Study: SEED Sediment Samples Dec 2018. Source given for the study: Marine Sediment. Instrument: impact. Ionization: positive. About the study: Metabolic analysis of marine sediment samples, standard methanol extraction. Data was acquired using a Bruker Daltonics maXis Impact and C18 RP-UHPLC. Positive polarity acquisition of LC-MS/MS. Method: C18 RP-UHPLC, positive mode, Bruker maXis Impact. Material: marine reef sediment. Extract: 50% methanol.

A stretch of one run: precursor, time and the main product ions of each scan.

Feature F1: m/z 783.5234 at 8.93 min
mz,intensity
284.8127,2
780.5354,2
783.5238,100

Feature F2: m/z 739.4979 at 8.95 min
mz,intensity
140.0693,1
739.4969,100

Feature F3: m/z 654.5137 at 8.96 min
mz,intensity
89.0600,15
184.8917,13
284.8154,15
311.2968,100
312.2981,43
651.4517,52
652.4489,29

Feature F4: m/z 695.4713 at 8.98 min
mz,intensity
190.9004,1
437.2122,1
505.3480,2
633.1543,2
692.4451,2
693.4565,15
695.4727,100

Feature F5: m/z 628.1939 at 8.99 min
mz,intensity
215.1296,29
223.0644,51
225.0429,14
266.9998,25
281.0521,31
285.0100,43
299.0618,29
309.2795,77
310.2849,20
355.0706,100
356.0710,31
357.0698,26
359.0286,17
625.0379,15

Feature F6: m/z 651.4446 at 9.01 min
mz,intensity
285.8137,3
651.4442,100

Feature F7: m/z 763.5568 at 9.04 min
mz,intensity
184.8880,1
284.8143,1
342.7767,1
763.5555,100

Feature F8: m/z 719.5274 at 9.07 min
mz,intensity
284.8150,1
413.2716,1
437.2141,1
531.3625,1
532.3687,1
719.5281,100

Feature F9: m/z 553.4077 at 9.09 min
mz,intensity
184.8917,11
197.0781,6
223.0684,6
355.0686,8
356.0714,6
550.6310,76
551.3931,6
551.6309,23
553.4077,100

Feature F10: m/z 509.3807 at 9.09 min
mz,intensity
80.9486,4
256.2634,41
257.2669,8
283.2620,32
311.2964,5
509.3797,100

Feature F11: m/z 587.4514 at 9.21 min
mz,intensity
162.9085,4
284.8125,4
558.0151,20
559.0183,3
587.4490,100

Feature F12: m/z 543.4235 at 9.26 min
mz,intensity
184.8898,4
256.2624,16
283.2601,10
284.2919,12
311.2945,6
540.5319,18
541.5441,10
543.4230,100

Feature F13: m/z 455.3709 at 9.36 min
mz,intensity
138.1300,7
166.1228,11
270.3130,5
408.4157,6
436.4172,4
455.3723,100

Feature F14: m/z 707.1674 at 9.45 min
mz,intensity
223.0617,2
225.0591,1
268.9948,2
299.0570,1
300.0606,1
343.0170,2
355.0721,2
356.0710,3
357.0658,3
359.0254,1
371.1035,1
373.1008,1
705.4849,1
707.1689,100

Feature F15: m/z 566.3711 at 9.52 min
mz,intensity
140.0667,6
184.8884,10
227.2027,8
281.2933,6
282.2802,5
283.2722,12
284.2936,20
284.8219,6
299.3075,5
310.3106,15
311.2935,15
312.3284,9
313.3267,6
566.3690,100

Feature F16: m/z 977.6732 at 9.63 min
mz,intensity
190.8993,1
227.2021,4
228.2051,2
284.8158,3
977.6761,100

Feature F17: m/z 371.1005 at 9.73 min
mz,intensity
101.0587,5
200.2022,24
267.0000,8
368.3908,100
369.3933,32

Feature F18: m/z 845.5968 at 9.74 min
mz,intensity
227.2008,1
228.2038,1
845.5968,100

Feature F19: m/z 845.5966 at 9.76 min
mz,intensity
227.2003,1
228.2060,1
284.8149,1
845.5962,100

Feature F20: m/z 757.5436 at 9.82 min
mz,intensity
228.2040,1
757.5440,100

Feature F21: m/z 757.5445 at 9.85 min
mz,intensity
227.2010,1
757.5440,100

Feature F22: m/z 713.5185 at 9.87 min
mz,intensity
713.5176,100

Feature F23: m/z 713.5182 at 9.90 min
mz,intensity
713.5177,100

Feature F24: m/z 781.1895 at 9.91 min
mz,intensity
223.0672,3
281.0515,3
284.8126,4
285.0093,2
301.0575,2
342.7742,3
355.0695,10
356.0728,5
357.0699,6
358.0685,4
360.0300,3
429.0905,3
431.0893,3
781.1886,100

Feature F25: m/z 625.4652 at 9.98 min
mz,intensity
393.9718,3
477.9901,5
540.0058,14
558.0159,4
622.0289,98
623.0316,24
625.4651,100

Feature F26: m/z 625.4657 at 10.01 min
mz,intensity
393.9688,4
477.9887,5
540.0052,13
558.0173,5
622.0285,100
623.0316,25
625.4646,76

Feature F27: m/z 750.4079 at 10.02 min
mz,intensity
709.3804,100
710.3846,41
711.3804,43
712.3847,18

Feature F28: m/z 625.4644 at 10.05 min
mz,intensity
477.9901,5
540.0063,13
558.0179,4
622.0292,100
623.0319,24

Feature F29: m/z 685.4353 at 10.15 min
mz,intensity
190.9019,14
208.9124,6
223.0648,5
342.7753,5
683.5143,8
685.4354,100

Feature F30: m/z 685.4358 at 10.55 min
mz,intensity
190.9007,4
217.1042,4
685.4380,100

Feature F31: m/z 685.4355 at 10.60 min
mz,intensity
190.9019,4
196.8675,3
284.8175,4
685.4363,100

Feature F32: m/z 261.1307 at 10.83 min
mz,intensity
259.1183,3
261.1308,100

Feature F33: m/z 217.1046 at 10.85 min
mz,intensity
80.9479,8
133.9319,11
135.9253,11
217.1049,100

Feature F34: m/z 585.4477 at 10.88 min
mz,intensity
80.9480,3
132.9867,2
158.9626,4
184.8907,2
529.3882,6
530.3933,3
558.0204,5
582.3465,2
582.3865,2
585.4492,100

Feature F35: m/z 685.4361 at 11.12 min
mz,intensity
685.4363,100

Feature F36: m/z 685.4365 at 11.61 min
mz,intensity
64.9781,1
90.9762,2
158.9640,2
175.0418,1
216.9239,2
226.9509,1
685.4362,100
